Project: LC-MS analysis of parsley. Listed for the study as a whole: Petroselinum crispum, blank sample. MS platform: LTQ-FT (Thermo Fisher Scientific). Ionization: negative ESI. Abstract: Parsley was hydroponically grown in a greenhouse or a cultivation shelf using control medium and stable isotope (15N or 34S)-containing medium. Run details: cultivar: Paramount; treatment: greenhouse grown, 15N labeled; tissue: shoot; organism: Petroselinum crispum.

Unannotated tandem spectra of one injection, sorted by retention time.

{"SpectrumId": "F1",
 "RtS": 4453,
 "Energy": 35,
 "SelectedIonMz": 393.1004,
 "ms2": {"128.949": 134, "172.979": 999, "207.120": 21, "242.929": 74, "261.066": 27, "292.171": 52, "320.109": 51, "321.205": 39, "333.107": 27, "335.162": 58, "336.098": 902, "337.171": 30, "339.205": 21, "347.091": 114, "348.204": 31, "349.171": 633, "349.896": 21, "374.262": 27, "375.402": 39}}

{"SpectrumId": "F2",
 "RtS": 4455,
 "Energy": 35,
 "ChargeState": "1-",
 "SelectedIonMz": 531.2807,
 "ms2": {"249.257": 721, "253.164": 94, "269.069": 24, "280.888": 87, "331.082": 71, "351.061": 21, "380.886": 23, "399.324": 24, "468.774": 26, "471.448": 27, "485.125": 999, "512.680": 28}}

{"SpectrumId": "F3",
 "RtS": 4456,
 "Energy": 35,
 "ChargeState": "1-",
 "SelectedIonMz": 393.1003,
 "ms2": {"128.973": 126, "172.970": 999, "179.023": 26, "243.122": 51, "303.009": 45, "319.947": 41, "321.150": 22, "325.278": 28, "331.269": 57, "333.172": 28, "336.085": 766, "336.915": 27, "347.097": 129, "349.119": 856, "375.240": 189}}

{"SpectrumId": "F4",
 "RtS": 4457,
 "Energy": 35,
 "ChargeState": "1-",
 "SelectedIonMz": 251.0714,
 "ms2": {"149.177": 89, "181.212": 93, "206.987": 999, "207.993": 636, "221.218": 97, "222.034": 445, "223.056": 797, "233.130": 107}}

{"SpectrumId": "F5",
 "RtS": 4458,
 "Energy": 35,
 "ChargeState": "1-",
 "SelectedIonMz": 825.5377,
 "ms2": {"765.399": 999}}

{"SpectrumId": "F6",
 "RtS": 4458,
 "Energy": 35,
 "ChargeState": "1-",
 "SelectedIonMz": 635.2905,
 "ms2": {"221.267": 220, "235.875": 252, "237.050": 431, "277.169": 87, "284.062": 99, "285.090": 109, "286.006": 63, "293.164": 364, "294.104": 402, "299.296": 922, "300.216": 999, "341.214": 62, "344.190": 76, "358.010": 216, "471.255": 75, "474.095": 64, "548.467": 58, "576.191": 335, "593.472": 134, "594.273": 280, "597.968": 58, "603.352": 71}}

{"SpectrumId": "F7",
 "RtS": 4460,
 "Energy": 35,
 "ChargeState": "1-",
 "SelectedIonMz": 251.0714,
 "ms2": {"178.978": 175, "180.184": 108, "193.123": 158, "205.891": 120, "207.153": 857, "208.115": 434, "209.175": 80, "222.111": 475, "223.195": 999, "233.180": 67}}

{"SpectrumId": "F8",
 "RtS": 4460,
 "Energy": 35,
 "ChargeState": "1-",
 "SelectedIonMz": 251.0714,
 "ms2": {"105.090": 52, "181.172": 78, "192.987": 44, "207.096": 515, "208.006": 697, "209.098": 347, "222.100": 402, "223.195": 999, "224.118": 262, "237.178": 53}}

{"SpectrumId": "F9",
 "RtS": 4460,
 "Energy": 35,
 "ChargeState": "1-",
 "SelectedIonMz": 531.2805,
 "ms2": {"249.246": 308, "250.267": 454, "253.162": 63, "254.205": 37, "436.228": 25, "484.794": 38, "485.984": 999, "496.045": 38}}

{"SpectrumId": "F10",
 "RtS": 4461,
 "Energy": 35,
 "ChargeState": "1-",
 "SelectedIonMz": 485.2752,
 "ms2": {"249.283": 999, "253.097": 185, "449.510": 33, "469.318": 49}}

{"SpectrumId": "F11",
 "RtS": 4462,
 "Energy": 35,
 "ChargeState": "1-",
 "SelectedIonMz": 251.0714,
 "ms2": {"83.116": 49, "173.834": 43, "181.177": 95, "194.221": 133, "206.046": 67, "207.212": 709, "208.144": 759, "209.112": 303, "210.072": 136, "222.229": 394, "223.202": 999, "224.217": 80, "233.035": 56, "234.838": 48, "236.947": 92}}

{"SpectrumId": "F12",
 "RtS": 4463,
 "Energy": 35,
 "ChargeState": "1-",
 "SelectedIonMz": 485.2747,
 "ms2": {"249.272": 999, "253.137": 129, "421.434": 26, "429.468": 31, "449.355": 23, "467.391": 66, "469.411": 75, "470.227": 22}}

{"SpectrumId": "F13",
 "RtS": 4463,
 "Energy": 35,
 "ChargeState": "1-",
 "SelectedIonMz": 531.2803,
 "ms2": {"249.173": 232, "250.270": 537, "253.082": 128, "254.206": 59, "298.866": 30, "485.206": 178, "486.160": 999, "488.669": 40, "496.983": 24, "514.315": 52}}

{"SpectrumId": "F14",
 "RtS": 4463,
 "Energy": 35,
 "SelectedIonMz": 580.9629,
 "ms2": {"219.053": 110, "239.184": 169, "253.991": 110, "268.815": 121, "280.988": 999, "285.147": 143, "331.105": 851, "381.042": 989, "431.123": 214, "460.696": 116, "490.162": 257, "491.078": 132, "496.952": 126, "509.534": 110, "519.454": 160, "534.329": 115, "535.307": 222, "536.846": 391, "545.348": 165, "558.052": 292, "562.206": 649, "563.310": 719}}

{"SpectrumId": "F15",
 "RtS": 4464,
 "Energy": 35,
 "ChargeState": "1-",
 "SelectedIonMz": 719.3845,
 "ms2": {"241.009": 325, "255.235": 331, "293.057": 288, "329.320": 174, "377.079": 478, "385.226": 361, "493.346": 424, "545.250": 330, "557.078": 184, "601.260": 251, "631.298": 215, "640.698": 190, "647.225": 240, "650.656": 999, "653.050": 206, "655.443": 324, "672.847": 342, "673.669": 515, "675.324": 207, "683.214": 967, "697.885": 231, "701.640": 175}}

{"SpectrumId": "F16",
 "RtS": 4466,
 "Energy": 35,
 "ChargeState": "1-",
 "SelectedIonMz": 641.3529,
 "ms2": {"387.425": 53, "405.204": 28, "595.256": 53, "597.174": 57, "623.404": 999}}

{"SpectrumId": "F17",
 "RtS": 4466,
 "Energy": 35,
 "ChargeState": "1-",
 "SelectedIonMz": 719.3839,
 "ms2": {"275.129": 198, "337.061": 194, "407.233": 208, "439.402": 175, "481.335": 157, "505.173": 192, "517.010": 306, "550.390": 226, "577.220": 258, "615.389": 224, "623.472": 779, "629.018": 616, "631.806": 157, "641.416": 593, "654.271": 639, "655.316": 251, "656.519": 253, "672.928": 959, "675.079": 999, "691.093": 385, "701.167": 489, "703.930": 437}}

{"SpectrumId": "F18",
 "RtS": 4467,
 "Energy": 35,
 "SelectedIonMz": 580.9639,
 "ms2": {"168.964": 119, "269.061": 238, "280.906": 536, "318.933": 494, "331.166": 641, "381.060": 999, "399.179": 252, "431.096": 341, "484.009": 180, "485.398": 126, "493.044": 157, "501.170": 177, "507.482": 310, "523.317": 125, "534.350": 184, "535.296": 139, "536.093": 297, "537.266": 119, "545.703": 113, "562.040": 328, "563.412": 425, "566.394": 130}}

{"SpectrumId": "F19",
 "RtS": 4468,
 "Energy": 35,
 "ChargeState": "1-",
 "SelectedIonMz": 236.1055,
 "ms2": {"192.108": 905, "207.233": 25, "218.046": 999}}

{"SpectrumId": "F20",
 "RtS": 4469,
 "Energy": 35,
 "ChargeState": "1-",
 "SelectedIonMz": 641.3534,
 "ms2": {"211.234": 27, "447.331": 26, "533.363": 22, "595.156": 35, "597.015": 25, "623.318": 999}}

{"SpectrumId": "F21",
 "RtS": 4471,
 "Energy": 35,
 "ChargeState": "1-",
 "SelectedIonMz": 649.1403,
 "ms2": {"270.278": 23, "327.126": 22, "569.566": 24, "593.466": 37, "604.292": 183, "605.493": 144, "606.311": 999, "631.886": 20}}

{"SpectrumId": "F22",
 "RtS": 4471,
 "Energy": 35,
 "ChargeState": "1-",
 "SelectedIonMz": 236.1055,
 "ms2": {"192.085": 999, "207.097": 26, "218.181": 937}}

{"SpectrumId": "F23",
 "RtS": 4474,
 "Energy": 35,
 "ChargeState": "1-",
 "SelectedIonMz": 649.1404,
 "ms2": {"587.597": 40, "588.540": 22, "591.725": 23, "604.282": 155, "606.153": 999, "613.646": 28, "631.253": 30}}

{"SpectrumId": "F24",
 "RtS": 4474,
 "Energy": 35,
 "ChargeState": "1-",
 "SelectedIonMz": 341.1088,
 "ms2": {"100.992": 62, "112.937": 139, "118.995": 144, "142.946": 155, "149.062": 24, "160.966": 190, "178.987": 999, "183.057": 26, "184.048": 31, "198.925": 32, "221.026": 47, "257.175": 25, "268.140": 27, "279.311": 88, "281.329": 22, "297.216": 136, "305.337": 33, "322.186": 65, "323.263": 373, "325.329": 99}}

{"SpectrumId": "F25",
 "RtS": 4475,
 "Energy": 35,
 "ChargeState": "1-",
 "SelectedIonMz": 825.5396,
 "ms2": {"537.218": 26, "571.374": 29, "598.982": 26, "659.280": 21, "706.217": 35, "766.464": 999, "768.495": 31, "776.542": 34, "780.169": 67, "781.163": 24, "782.299": 28, "806.024": 28, "809.440": 21}}

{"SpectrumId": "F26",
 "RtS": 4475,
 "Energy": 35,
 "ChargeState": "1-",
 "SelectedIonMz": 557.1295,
 "ms2": {"163.087": 21, "409.357": 25, "471.136": 21, "497.687": 26, "510.351": 21, "513.222": 999, "538.228": 48, "539.045": 24}}

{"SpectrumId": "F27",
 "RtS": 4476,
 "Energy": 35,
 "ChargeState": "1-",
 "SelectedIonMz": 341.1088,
 "ms2": {"101.066": 54, "113.012": 206, "119.052": 119, "125.097": 32, "130.865": 76, "142.916": 113, "148.983": 33, "161.015": 156, "179.007": 999, "183.039": 27, "185.115": 25, "267.164": 24, "279.278": 85, "281.051": 84, "295.308": 48, "297.241": 259, "305.290": 22, "321.330": 42, "322.300": 81, "323.245": 430, "324.395": 20, "325.305": 173}}

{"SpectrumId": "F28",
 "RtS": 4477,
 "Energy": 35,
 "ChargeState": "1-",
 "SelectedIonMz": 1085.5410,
 "ms2": {"308.353": 120, "309.311": 999, "327.150": 256, "383.379": 152, "573.323": 194, "775.683": 349, "841.588": 584, "893.011": 195, "931.151": 256, "943.531": 162, "966.849": 131, "1004.627": 162, "1048.800": 469, "1055.732": 204, "1057.985": 173, "1065.766": 224, "1067.071": 611}}

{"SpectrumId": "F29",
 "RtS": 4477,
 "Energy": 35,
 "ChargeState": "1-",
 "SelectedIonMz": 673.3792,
 "ms2": {"268.271": 113, "299.193": 199, "363.344": 165, "423.427": 126, "485.281": 83, "516.918": 84, "537.039": 131, "557.189": 108, "575.010": 170, "582.966": 116, "597.330": 240, "605.175": 999, "613.193": 234, "617.999": 109, "621.094": 93, "626.922": 733, "627.749": 196, "629.157": 177, "637.374": 239, "643.399": 269, "655.138": 476, "655.961": 88}}

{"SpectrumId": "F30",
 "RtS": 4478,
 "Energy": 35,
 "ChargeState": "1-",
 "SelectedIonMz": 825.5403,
 "ms2": {"279.324": 26, "458.483": 24, "464.508": 24, "748.150": 41, "753.927": 27, "763.052": 31, "766.314": 999, "766.951": 41, "780.242": 44, "794.297": 24, "808.224": 31}}

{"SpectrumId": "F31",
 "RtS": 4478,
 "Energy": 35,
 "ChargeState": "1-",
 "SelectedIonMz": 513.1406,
 "ms2": {"163.100": 558, "307.245": 66, "325.122": 73, "339.146": 99, "349.116": 999, "350.962": 37, "367.177": 63, "411.241": 56, "431.404": 41, "433.263": 37, "453.212": 117, "455.318": 41, "467.050": 156, "469.203": 349, "475.343": 57, "484.283": 37, "485.378": 88, "492.666": 50, "494.435": 37, "495.396": 289, "496.198": 36, "496.831": 72}}

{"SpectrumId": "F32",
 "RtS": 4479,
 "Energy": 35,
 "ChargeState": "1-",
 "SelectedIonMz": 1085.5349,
 "ms2": {"309.142": 166, "399.156": 273, "453.283": 205, "465.124": 221, "529.086": 114, "639.469": 218, "652.896": 230, "753.427": 84, "809.469": 132, "844.131": 74, "875.770": 165, "889.091": 99, "931.394": 135, "954.429": 120, "981.108": 176, "987.492": 160, "997.009": 120, "999.019": 192, "1017.106": 94, "1055.108": 164, "1065.209": 84, "1067.189": 999}}

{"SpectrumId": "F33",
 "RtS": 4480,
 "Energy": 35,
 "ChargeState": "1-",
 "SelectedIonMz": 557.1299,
 "ms2": {"471.278": 43, "511.295": 27, "513.236": 999, "538.485": 37, "539.532": 33}}

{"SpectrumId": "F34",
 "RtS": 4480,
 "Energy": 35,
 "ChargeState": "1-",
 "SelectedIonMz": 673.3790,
 "ms2": {"205.226": 63, "299.160": 63, "341.217": 78, "495.565": 78, "504.727": 81, "529.438": 67, "532.398": 55, "541.302": 74, "571.248": 63, "601.461": 55, "605.241": 999, "609.208": 48, "611.609": 44, "612.919": 154, "618.476": 241, "626.669": 608, "627.412": 192, "629.114": 165, "637.720": 119, "641.203": 170, "653.268": 70, "655.332": 126}}

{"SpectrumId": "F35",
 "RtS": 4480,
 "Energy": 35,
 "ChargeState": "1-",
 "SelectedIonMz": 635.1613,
 "ms2": {"284.176": 194, "299.092": 999, "341.229": 50, "399.207": 27, "416.188": 32, "453.124": 22, "473.108": 59, "491.020": 42, "503.174": 37, "551.231": 24, "571.130": 29, "575.225": 307, "593.242": 430, "594.327": 24, "616.951": 38}}

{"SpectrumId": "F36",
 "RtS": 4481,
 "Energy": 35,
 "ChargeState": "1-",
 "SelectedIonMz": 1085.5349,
 "ms2": {"308.900": 212, "309.957": 198, "984.536": 96, "1037.762": 130, "1055.758": 188, "1068.185": 999, "1081.610": 209}}

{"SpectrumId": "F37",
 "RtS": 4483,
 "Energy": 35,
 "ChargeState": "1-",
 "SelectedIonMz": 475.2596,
 "ms2": {"196.966": 23, "277.189": 999}}

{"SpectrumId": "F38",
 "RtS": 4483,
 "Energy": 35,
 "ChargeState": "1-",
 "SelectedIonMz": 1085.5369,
 "ms2": {"309.263": 999, "503.480": 477, "606.077": 714, "950.079": 494, "985.103": 383, "994.196": 344, "1039.812": 325, "1046.235": 419, "1050.100": 691, "1066.027": 435, "1068.298": 667}}

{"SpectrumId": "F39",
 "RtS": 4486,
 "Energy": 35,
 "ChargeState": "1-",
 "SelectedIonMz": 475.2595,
 "ms2": {"277.245": 999}}

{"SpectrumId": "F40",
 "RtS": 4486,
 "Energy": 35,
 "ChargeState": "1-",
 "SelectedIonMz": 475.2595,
 "ms2": {"197.116": 27, "215.076": 30, "277.252": 690, "278.222": 999, "457.856": 20}}

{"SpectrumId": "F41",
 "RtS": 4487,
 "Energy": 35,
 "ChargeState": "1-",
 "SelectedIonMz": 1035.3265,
 "ms2": {"551.351": 29, "665.526": 23, "679.146": 182, "713.323": 35, "727.171": 553, "730.947": 32, "827.169": 31, "841.209": 208, "859.120": 999}}

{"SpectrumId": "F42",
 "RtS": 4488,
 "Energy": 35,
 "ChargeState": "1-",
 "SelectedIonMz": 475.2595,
 "ms2": {"215.213": 22, "277.202": 655, "278.341": 999}}

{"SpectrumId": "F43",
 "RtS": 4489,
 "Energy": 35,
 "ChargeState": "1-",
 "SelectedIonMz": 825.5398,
 "ms2": {"765.439": 999, "793.207": 28, "807.496": 50}}

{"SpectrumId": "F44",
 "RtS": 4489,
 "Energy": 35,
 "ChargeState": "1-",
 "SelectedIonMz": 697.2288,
 "ms2": {"279.276": 91, "297.147": 44, "339.335": 102, "341.175": 129, "351.331": 77, "355.416": 39, "395.232": 84, "457.192": 128, "475.086": 58, "485.193": 54, "501.248": 999, "503.120": 49, "519.267": 108, "521.279": 643, "533.052": 36, "551.321": 49, "609.572": 79, "611.641": 43, "613.289": 37, "651.492": 42, "653.295": 120, "679.290": 113}}

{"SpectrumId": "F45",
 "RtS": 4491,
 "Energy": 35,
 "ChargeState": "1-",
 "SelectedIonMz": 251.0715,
 "ms2": {"148.876": 52, "193.187": 66, "206.129": 161, "207.077": 800, "208.065": 283, "209.183": 136, "220.961": 76, "222.125": 507, "223.037": 999, "233.284": 66}}

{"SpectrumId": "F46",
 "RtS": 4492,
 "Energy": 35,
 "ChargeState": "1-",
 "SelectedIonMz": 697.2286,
 "ms2": {"255.049": 50, "267.118": 35, "279.062": 38, "297.154": 53, "300.373": 50, "307.292": 42, "323.115": 46, "340.237": 58, "341.016": 142, "351.016": 77, "395.068": 248, "501.160": 999, "503.206": 116, "521.169": 477, "563.230": 52, "597.355": 42, "613.361": 67, "639.257": 45, "651.867": 58, "653.258": 148, "660.973": 42, "679.154": 146}}

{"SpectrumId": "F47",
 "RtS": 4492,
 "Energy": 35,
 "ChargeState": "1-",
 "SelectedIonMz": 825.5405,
 "ms2": {"625.325": 21, "765.372": 999, "779.589": 49, "793.983": 28, "804.786": 21}}

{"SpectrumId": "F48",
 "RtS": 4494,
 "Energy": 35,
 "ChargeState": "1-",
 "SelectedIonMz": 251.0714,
 "ms2": {"149.103": 96, "179.137": 71, "195.248": 83, "207.205": 839, "208.143": 588, "209.119": 161, "222.085": 545, "223.152": 999, "233.109": 184, "235.822": 86}}

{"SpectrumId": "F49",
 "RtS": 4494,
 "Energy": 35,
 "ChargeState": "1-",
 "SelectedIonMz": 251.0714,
 "ms2": {"117.111": 59, "149.189": 38, "149.985": 44, "163.990": 142, "169.867": 74, "180.943": 61, "194.026": 72, "194.823": 59, "207.166": 412, "208.224": 435, "209.169": 64, "210.084": 253, "221.932": 427, "223.063": 999, "224.012": 474, "233.114": 32, "234.157": 274, "235.120": 180, "235.838": 38, "237.229": 60, "249.039": 158}}

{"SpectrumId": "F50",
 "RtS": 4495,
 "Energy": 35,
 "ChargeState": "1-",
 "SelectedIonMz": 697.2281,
 "ms2": {"305.236": 58, "324.040": 98, "341.244": 207, "342.314": 50, "395.132": 223, "457.406": 118, "458.476": 69, "489.163": 104, "494.580": 72, "501.225": 999, "502.187": 794, "519.197": 138, "520.700": 172, "521.507": 357, "522.427": 219, "537.315": 50, "538.411": 57, "551.838": 60, "650.893": 64, "654.349": 143, "679.386": 120, "680.451": 61}}

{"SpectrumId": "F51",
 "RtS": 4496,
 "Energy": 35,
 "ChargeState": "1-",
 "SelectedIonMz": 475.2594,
 "ms2": {"277.215": 491, "278.252": 488, "279.291": 999, "389.230": 26, "393.016": 25, "431.231": 59, "433.212": 44, "441.316": 20, "459.165": 37, "461.319": 87}}

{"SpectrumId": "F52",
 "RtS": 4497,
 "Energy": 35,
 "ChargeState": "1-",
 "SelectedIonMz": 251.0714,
 "ms2": {"107.852": 82, "118.017": 81, "151.822": 59, "167.080": 237, "170.144": 387, "177.139": 224, "182.816": 70, "193.098": 104, "209.239": 999, "209.983": 128, "222.056": 554, "223.198": 757, "224.032": 437, "235.054": 249, "236.109": 131, "237.302": 53}}

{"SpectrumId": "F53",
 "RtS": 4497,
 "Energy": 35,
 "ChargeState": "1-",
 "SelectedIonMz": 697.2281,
 "ms2": {"297.231": 64, "323.108": 72, "340.892": 170, "367.336": 100, "395.288": 135, "396.296": 70, "415.164": 52, "457.296": 53, "458.366": 53, "489.153": 74, "490.177": 84, "501.176": 999, "502.183": 411, "519.396": 125, "521.315": 301, "522.310": 110, "537.826": 84, "651.572": 98, "653.444": 98, "654.406": 48, "679.323": 128, "680.275": 69}}

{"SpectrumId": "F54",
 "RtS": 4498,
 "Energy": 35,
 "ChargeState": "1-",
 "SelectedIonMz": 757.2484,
 "ms2": {"277.089": 84, "309.147": 87, "339.088": 212, "386.234": 66, "395.256": 218, "401.213": 159, "514.972": 74, "531.280": 939, "545.373": 154, "549.156": 420, "563.386": 92, "567.371": 203, "579.490": 125, "581.117": 999, "595.253": 100, "673.072": 66, "690.974": 97, "710.559": 77, "712.133": 175, "715.212": 65, "721.234": 77, "739.129": 503}}

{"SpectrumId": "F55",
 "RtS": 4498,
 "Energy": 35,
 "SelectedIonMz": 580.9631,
 "ms2": {"268.838": 102, "281.109": 843, "319.060": 490, "328.271": 128, "331.075": 999, "381.042": 539, "450.467": 142, "457.334": 119, "466.471": 153, "474.087": 150, "476.036": 125, "489.504": 159, "512.050": 138, "518.824": 107, "521.461": 159, "533.086": 101, "534.498": 119, "537.490": 283, "539.419": 141, "544.821": 335, "562.518": 136, "563.571": 259}}

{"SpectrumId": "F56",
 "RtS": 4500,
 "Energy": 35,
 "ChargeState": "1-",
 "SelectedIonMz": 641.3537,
 "ms2": {"211.158": 34, "387.248": 25, "595.264": 22, "597.245": 94, "623.317": 999}}

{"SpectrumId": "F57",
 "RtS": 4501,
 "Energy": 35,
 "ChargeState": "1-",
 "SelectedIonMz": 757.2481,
 "ms2": {"269.147": 193, "293.207": 98, "295.223": 106, "383.469": 127, "395.086": 131, "401.063": 491, "487.407": 160, "519.204": 153, "531.221": 747, "549.249": 399, "567.255": 231, "580.736": 179, "581.341": 999, "586.107": 108, "652.905": 174, "694.142": 149, "710.620": 81, "711.603": 92, "713.386": 294, "720.850": 100, "738.825": 146, "739.445": 108}}

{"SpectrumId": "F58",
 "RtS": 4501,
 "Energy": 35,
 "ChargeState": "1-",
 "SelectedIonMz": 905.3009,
 "ms2": {"353.272": 45, "532.987": 29, "624.053": 22, "661.159": 25, "673.118": 23, "679.339": 22, "769.292": 23, "861.411": 25, "875.227": 680, "885.960": 29, "887.165": 999, "887.822": 56}}

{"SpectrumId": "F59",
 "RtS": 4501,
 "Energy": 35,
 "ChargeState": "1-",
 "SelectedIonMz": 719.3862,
 "ms2": {"253.128": 145, "268.943": 320, "281.741": 198, "312.238": 120, "406.137": 164, "443.480": 207, "473.420": 279, "499.392": 179, "515.336": 125, "524.784": 138, "533.087": 132, "539.228": 337, "550.480": 166, "575.148": 135, "585.710": 145, "623.318": 192, "635.191": 176, "641.013": 999, "645.226": 141, "655.375": 296, "675.248": 798, "700.982": 325}}

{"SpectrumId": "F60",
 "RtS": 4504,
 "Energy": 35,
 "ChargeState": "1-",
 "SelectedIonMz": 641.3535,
 "ms2": {"211.104": 27, "387.346": 20, "447.249": 25, "545.337": 22, "595.296": 28, "623.356": 999}}

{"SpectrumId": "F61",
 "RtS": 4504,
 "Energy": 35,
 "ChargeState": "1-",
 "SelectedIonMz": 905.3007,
 "ms2": {"353.105": 23, "515.198": 40, "531.174": 49, "533.082": 24, "875.113": 592, "886.477": 104, "887.178": 999}}

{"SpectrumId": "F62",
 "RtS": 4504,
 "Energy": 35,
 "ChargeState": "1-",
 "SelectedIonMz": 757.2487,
 "ms2": {"310.154": 149, "368.242": 119, "383.168": 360, "387.157": 175, "396.256": 109, "427.194": 124, "487.176": 139, "531.178": 380, "532.431": 999, "540.997": 106, "546.261": 306, "563.986": 229, "581.198": 166, "582.311": 411, "685.661": 136, "696.422": 135, "697.136": 123, "709.979": 297, "711.392": 200, "712.381": 503, "739.889": 449, "742.589": 165}}

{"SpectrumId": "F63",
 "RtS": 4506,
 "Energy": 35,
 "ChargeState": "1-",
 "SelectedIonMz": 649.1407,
 "ms2": {"319.357": 22, "475.964": 21, "591.583": 21, "603.693": 58, "605.186": 63, "606.312": 999, "608.327": 22, "609.189": 34, "631.262": 55, "632.158": 69}}
